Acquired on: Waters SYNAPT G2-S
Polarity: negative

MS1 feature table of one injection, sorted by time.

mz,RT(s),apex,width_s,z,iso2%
296.060,125,5.3e2,7,-,-
103.004,125,4.8e2,11,-,-
589.126,125,4.1e2,6,-,-
609.147,126,4.4e3,7,-,-
387.130,126,3.8e3,5,-,-
582.092,126,2.2e3,6,-,-
324.058,126,1.9e3,3,-,-
332.081,126,1.8e3,5,-,-
291.054,126,9.0e2,11,-,-
349.097,126,8.2e2,5,-,-
391.163,126,7.2e2,12,-,-
192.982,126,5.0e2,4,-,-
147.046,126,4.8e2,10,-,-
349.002,126,3.9e2,9,-,-
364.017,127,4.8e3,4,1,-
327.073,127,1.9e3,5,-,-
264.985,127,1.4e3,8,-,-
260.024,127,1.3e3,3,-,-
200.093,127,6.7e2,8,-,-
318.065,127,6.5e2,14,-,-
131.071,127,6.4e2,7,-,-
201.113,127,3.6e2,6,-,-
395.030,128,3.7e3,4,-,-
315.018,128,3.4e3,4,-,-
633.187,128,3.0e3,5,1,-
594.151,128,2.4e3,4,-,-
167.034,128,2.1e3,4,-,-
123.045,128,2.0e3,6,-,-
311.073,128,1.5e3,5,-,-
245.473,128,1.4e3,3,-,-
139.039,128,1.1e3,4,-,-
703.202,128,1.1e3,6,-,-
218.013,128,9.2e2,13,-,-
601.087,128,7.9e2,3,-,-
369.084,128,6.0e2,6,-,-
137.060,129,2.9e3,4,-,-
220.062,129,2.8e3,4,-,-
527.052,129,2.3e3,5,1,-
317.034,129,2.1e3,11,-,-
348.131,129,2.1e3,7,-,-
435.126,129,1.3e3,9,-,-
299.023,129,1.2e3,4,-,-
259.120,129,6.5e2,17,-,-
541.032,129,4.3e2,6,-,-
281.114,130,4.4e3,9,-,-
181.050,130,4.2e3,7,-,-
405.214,130,2.4e3,5,-,-
523.126,130,2.3e3,3,-,-
593.074,130,1.8e3,5,-,-
291.960,130,1.6e3,5,-,-
359.099,130,1.5e3,4,-,-
255.088,130,1.5e3,4,-,-
212.400,130,1.4e3,6,-,-
120.045,130,6.4e2,8,-,-
425.013,131,3.4e3,5,-,-
462.969,131,3.1e3,6,-,-
375.131,131,3.1e3,5,-,-
628.172,131,2.4e3,5,1,-
457.182,131,2.2e3,8,-,-
467.123,131,1.8e3,3,-,-
129.055,131,1.7e3,4,-,-
278.107,131,1.5e3,4,-,-
703.170,131,1.5e3,6,-,-
687.146,131,1.5e3,6,-,-
212.415,131,1.1e3,7,-,-
212.426,131,8.8e2,7,-,-
159.066,132,5.0e3,4,-,-
230.103,132,4.0e3,5,-,-
557.156,132,3.8e3,6,-,-
270.007,132,3.6e3,4,-,-
279.000,132,3.2e3,6,-,-
709.107,132,1.8e3,6,-,-
385.115,132,1.5e3,6,-,-
371.098,132,1.0e3,7,-,-
630.186,132,8.6e2,7,-,-
307.086,134,4.2e3,4,-,-
247.028,134,3.9e3,5,-,-
612.177,134,3.5e3,5,-,-
188.093,134,2.6e3,5,-,-
662.122,134,2.1e3,5,-,-
134.037,134,1.9e3,8,-,-
554.101,134,1.8e3,7,-,-
563.141,134,1.7e3,7,-,-
133.029,134,1.2e3,7,-,-
303.055,134,1.0e3,6,-,-
199.007,134,4.7e2,7,-,-
301.002,134,4.1e2,7,-,-
295.084,134,4.0e2,13,-,-
327.109,135,4.7e3,6,-,-
377.146,135,2.7e3,9,-,-
403.163,135,2.5e3,6,-,-
340.094,135,2.3e3,6,-,-
194.054,135,1.3e3,8,-,-
543.047,135,1.1e3,4,-,-
333.120,135,9.7e2,7,-,-
262.075,135,9.6e2,4,-,-
345.118,135,9.6e2,10,-,-
150.032,135,8.2e2,6,-,-
306.139,135,7.3e2,7,-,-
261.125,136,1.8e3,4,-,-
513.073,136,1.4e3,10,-,-
214.109,136,1.4e3,7,-,-
157.014,136,5.8e2,6,-,-
335.134,137,2.5e3,5,-,-
445.079,137,2.2e3,6,-,-
239.058,137,2.0e3,4,-,-
297.061,137,1.8e3,5,-,-
413.093,137,1.7e3,3,-,-
343.103,137,1.6e3,5,-,-
187.007,137,1.5e3,11,-,-
433.172,137,1.5e3,5,-,-
306.102,137,1.4e3,19,-,-
345.155,137,1.2e3,5,-,-
394.115,137,1.1e3,3,-,-
419.155,137,5.5e2,14,-,-
428.045,137,4.9e2,13,-,-
405.176,137,4.9e2,8,-,-
107.050,137,4.6e2,7,-,-
209.046,137,3.6e2,12,-,-
167.035,138,5.1e3,4,-,-
294.102,138,3.9e3,5,-,-
371.136,138,3.4e3,4,-,-
321.154,138,3.4e3,9,-,-
327.072,138,1.5e3,3,-,-
191.020,138,1.5e3,14,-,-
375.085,138,1.4e3,3,-,-
383.100,138,1.3e3,6,-,-
489.129,138,1.2e3,3,-,-
383.043,138,1.1e3,9,-,-
413.146,138,9.7e2,10,-,-
190.018,138,8.1e2,23,-,-
103.003,138,7.9e2,6,-,-
129.019,138,5.1e2,5,-,-
422.150,138,5.0e2,10,-,-
349.148,138,4.6e2,5,-,-
529.067,138,4.3e2,5,-,-
381.015,138,4.2e2,11,-,-
373.152,138,3.9e2,8,-,-
642.096,139,4.1e3,4,-,-
318.102,139,4.0e3,4,-,-
263.023,139,3.9e3,3,-,-
248.097,139,2.9e3,4,-,-
378.159,139,2.4e3,7,-,-
207.066,139,2.1e3,4,-,-
217.108,139,2.0e3,11,-,-
351.019,139,1.7e3,4,-,-
242.104,139,1.2e3,15,-,-
228.125,139,1.1e3,8,-,-
215.093,139,1.1e3,6,-,-
391.162,139,6.5e2,14,-,-
420.183,139,6.2e2,11,-,-
271.061,139,5.2e2,13,-,-
431.156,139,5.1e2,11,-,-
427.072,140,2.9e3,5,-,-
405.215,140,2.8e3,6,-,-
461.073,140,2.3e3,5,-,-
344.183,140,1.5e3,6,-,-
329.088,140,1.5e3,6,-,-
304.123,140,1.2e3,5,-,-
362.130,140,9.8e2,10,-,-
229.102,140,8.2e2,4,-,-
260.114,140,8.0e2,5,-,-
330.102,140,4.7e2,14,-,-
376.145,141,4.3e3,4,-,-
549.258,141,2.4e3,4,-,-
337.151,141,2.1e3,3,-,-
153.019,141,2.0e3,4,-,-
297.063,141,1.9e3,4,-,-
203.093,141,1.7e3,5,-,-
192.067,141,1.6e3,5,-,-
369.116,141,1.3e3,5,-,-
375.167,141,1.2e3,9,-,-
237.080,141,1.2e3,4,-,-
227.129,141,1.2e3,10,-,-
339.067,141,9.4e2,6,-,-
121.029,141,9.0e2,8,-,-
443.193,141,7.6e2,7,-,-
425.167,141,6.3e2,10,-,-
225.078,141,5.5e2,6,-,-
291.108,141,4.8e2,7,-,-
317.034,141,4.7e2,11,-,-
309.103,141,4.6e2,8,-,-
370.070,142,3.7e3,5,-,-
261.044,142,3.3e3,4,-,-
147.045,142,3.0e3,5,-,-
352.144,142,2.3e3,5,-,-
230.013,142,1.1e3,9,-,-
331.136,142,1.0e3,6,-,-
269.067,142,9.6e2,6,-,-
209.083,142,5.7e2,9,-,-
346.097,142,4.5e2,9,-,-
169.087,143,2.8e3,4,-,-
523.185,143,2.7e3,6,-,-
399.040,143,2.5e3,5,-,-
419.193,143,2.3e3,5,-,-
609.149,143,2.2e3,7,-,-
370.117,143,1.8e3,5,-,-
239.071,143,1.4e3,7,-,-
172.098,143,1.2e3,5,-,-
257.049,143,1.2e3,5,-,-
274.075,143,8.3e2,4,-,-
249.009,143,4.9e2,7,-,-
290.107,145,3.9e3,7,-,-
160.040,145,3.8e3,5,-,-
595.133,145,3.6e3,5,1,-
625.143,145,1.8e3,4,-,-
162.023,145,1.6e3,11,-,-
598.126,145,1.1e3,6,-,-
285.135,145,1.1e3,11,-,-
228.089,145,1.0e3,10,-,-
336.114,145,8.8e2,5,-,-
511.057,145,8.6e2,6,-,-
374.130,145,8.0e2,8,-,-
248.012,145,6.3e2,17,-,-
291.001,145,3.3e2,11,-,-
367.014,146,3.5e3,7,1,-
203.129,146,3.3e3,4,-,-
565.123,146,3.2e3,5,-,-
628.173,146,2.5e3,3,-,-
252.090,146,2.0e3,7,-,-
287.056,146,2.0e3,7,-,-
361.115,146,1.8e3,7,-,-
247.019,146,1.6e3,14,-,-
258.135,146,1.5e3,3,-,-
259.062,146,1.0e3,4,-,-
359.135,146,1.0e3,10,-,-
369.084,146,5.8e2,12,-,-
261.134,146,5.3e2,9,-,-
346.134,146,4.6e2,15,-,-
324.074,146,4.6e2,4,-,-
196.007,146,4.2e2,5,-,-
257.013,147,3.2e3,5,1,-
467.034,147,2.4e3,3,-,-
177.056,147,2.1e3,4,-,-
651.123,147,1.1e3,3,-,-
269.047,147,6.2e2,7,-,-
488.125,147,5.9e2,4,-,-
628.137,147,4.0e2,4,-,-
185.082,147,3.3e2,8,-,-
480.006,148,4.0e3,7,1,-
132.045,148,2.9e3,13,-,-
171.103,148,2.2e3,4,-,-
513.109,148,1.7e3,6,-,-
276.091,148,1.5e3,4,-,-
403.126,148,8.9e2,4,-,-
331.952,148,7.4e2,15,-,-
513.017,148,6.0e2,11,-,-
411.131,148,5.2e2,12,-,-
282.970,148,4.8e2,19,-,-
139.040,149,2.7e3,4,-,-
537.199,149,1.6e3,4,-,-
614.193,149,1.6e3,4,-,-
462.969,149,1.4e3,6,-,-
495.981,149,1.1e3,7,-,-
389.146,149,9.2e2,5,-,-
271.166,149,6.3e2,4,-,-
233.972,149,5.5e2,14,-,-
227.127,149,4.4e2,4,-,-
154.014,149,4.0e2,11,-,-
405.080,149,3.6e2,11,-,-
290.107,150,5.2e3,4,-,-
456.159,150,4.4e3,5,-,-
217.108,150,3.8e3,6,-,-
336.073,150,2.7e3,4,-,-
240.124,150,2.2e3,6,-,-
157.087,150,2.0e3,3,-,-
170.082,150,1.9e3,8,-,-
308.118,150,1.8e3,7,-,-
512.088,150,1.3e3,3,-,-
228.125,150,1.2e3,4,-,-
289.056,150,5.0e2,8,-,-
405.140,150,4.6e2,13,-,-
211.097,150,4.5e2,12,-,-
408.091,150,3.4e2,9,-,-
193.035,151,4.6e3,5,-,-
113.024,151,4.1e3,6,-,-
222.077,151,3.7e3,4,-,-
677.123,151,2.2e3,4,-,-
691.121,151,1.8e3,8,-,-
371.099,151,1.7e3,8,-,-
260.060,151,1.5e3,3,-,-
649.155,151,1.5e3,4,-,-
223.063,151,8.3e2,6,-,-
144.045,151,6.2e2,11,-,-
499.092,151,5.7e2,7,-,-
655.186,151,4.2e2,5,-,-
239.093,152,3.9e3,3,-,-
666.092,152,2.6e3,5,1,-
529.068,152,2.4e3,5,1,-
371.136,152,1.9e3,5,-,-
195.103,152,1.6e3,3,-,-
535.112,152,1.5e3,5,-,-
551.051,152,7.8e2,4,-,-
833.291,152,5.1e2,4,-,-
331.104,152,4.8e2,12,-,-
381.013,152,2.9e2,10,-,-
201.113,153,3.0e3,5,-,-
318.102,153,2.1e3,6,-,-
377.182,153,1.8e3,6,-,-
376.180,153,1.6e3,4,-,-
127.076,153,1.1e3,5,-,-
386.077,153,9.7e2,4,-,-
124.007,153,9.1e2,7,-,-
301.038,153,8.0e2,7,-,-
289.166,153,5.4e2,7,-,-
288.090,153,5.3e2,5,-,-
301.130,153,4.4e2,5,-,-
301.167,153,4.4e2,12,-,-
415.198,153,3.5e2,8,-,-
803.296,153,3.4e2,9,-,-
229.108,153,3.2e2,9,-,-
124.040,154,3.4e3,4,-,-
402.186,154,2.6e3,10,-,-
334.133,154,2.3e3,5,-,-
197.119,154,2.2e3,4,-,-
595.132,154,2.1e3,5,1,-
376.144,154,1.5e3,8,-,-
669.204,154,1.2e3,5,-,-
681.132,154,9.1e2,8,-,-
235.119,154,7.8e2,15,-,-
433.208,154,7.4e2,14,-,-
367.050,154,6.8e2,6,-,-
493.172,154,6.2e2,7,-,-
355.142,154,5.9e2,9,-,-
122.037,154,4.1e2,6,-,-
364.964,154,3.8e2,16,-,-
459.187,154,3.8e2,8,-,-
347.135,156,4.0e3,6,1,-
332.118,156,3.7e3,6,-,-
294.099,156,3.6e3,4,-,-
415.161,156,3.3e3,9,-,-
292.123,156,2.7e3,6,-,-
417.177,156,2.4e3,8,-,-
266.995,156,2.2e3,18,-,-
399.131,156,2.1e3,5,-,-
343.140,156,1.8e3,10,-,-
203.083,156,1.5e3,6,-,-
373.115,156,1.3e3,5,-,-
445.174,156,8.8e2,7,-,-
407.192,156,6.5e2,7,-,-
437.994,156,5.7e2,7,-,-
341.087,156,4.4e2,13,-,-
431.156,156,3.9e2,21,-,-
650.148,156,3.0e2,12,-,-
447.094,156,3.0e2,12,-,-
692.122,156,3.0e2,7,-,-
327.145,156,2.9e2,5,-,-
317.124,157,3.6e3,7,1,-
349.150,157,3.0e3,8,-,-
419.193,157,2.5e3,5,-,-
289.083,157,2.1e3,3,-,-
387.131,157,1.3e3,6,-,-
421.183,157,1.2e3,5,-,-
417.086,157,8.1e2,5,-,-
243.034,157,7.1e2,3,-,-
367.102,157,5.0e2,5,-,-
406.155,157,3.9e2,6,-,-
637.105,157,3.9e2,12,-,-
433.171,157,3.4e2,4,-,-
275.105,158,4.8e3,3,-,-
217.108,158,2.7e3,7,-,-
590.285,158,2.3e3,18,1,-
337.151,158,1.9e3,8,-,-
301.087,158,1.1e3,4,-,-
369.120,158,1.0e3,6,-,-
413.146,158,9.6e2,11,-,-
395.097,158,7.9e2,4,-,-
387.096,158,5.8e2,6,-,-
269.140,158,5.6e2,7,-,-
257.080,158,4.2e2,4,-,-
239.091,158,3.7e2,6,-,-
146.045,158,3.2e2,6,-,-
461.109,159,3.5e3,7,1,-
107.050,159,3.5e3,5,-,-
253.052,159,3.4e3,3,-,-
201.113,159,3.2e3,4,-,-
264.089,159,3.1e3,4,-,-
498.203,159,2.8e3,3,-,-
151.040,159,2.2e3,5,-,-
477.104,159,1.5e3,5,-,-
565.122,159,1.4e3,7,-,-
183.102,159,8.1e2,5,-,-
254.104,159,3.8e2,14,-,-
230.013,159,3.6e2,7,-,-
292.123,160,2.5e3,5,-,-
378.160,160,2.3e3,6,-,-
431.193,160,1.6e3,5,-,-
289.039,160,1.1e3,10,-,-
199.098,160,1.1e3,8,-,-
245.140,160,9.8e2,9,-,-
269.046,160,7.2e2,5,-,-
346.125,160,4.7e2,14,-,-
350.128,160,3.8e2,11,-,-
171.102,161,2.6e3,5,-,-
187.097,161,1.8e3,8,-,-
525.163,161,1.7e3,6,-,-
477.069,161,1.4e3,4,-,-
355.105,161,1.4e3,4,-,-
309.145,161,1.3e3,9,-,-
290.107,161,1.3e3,5,-,-
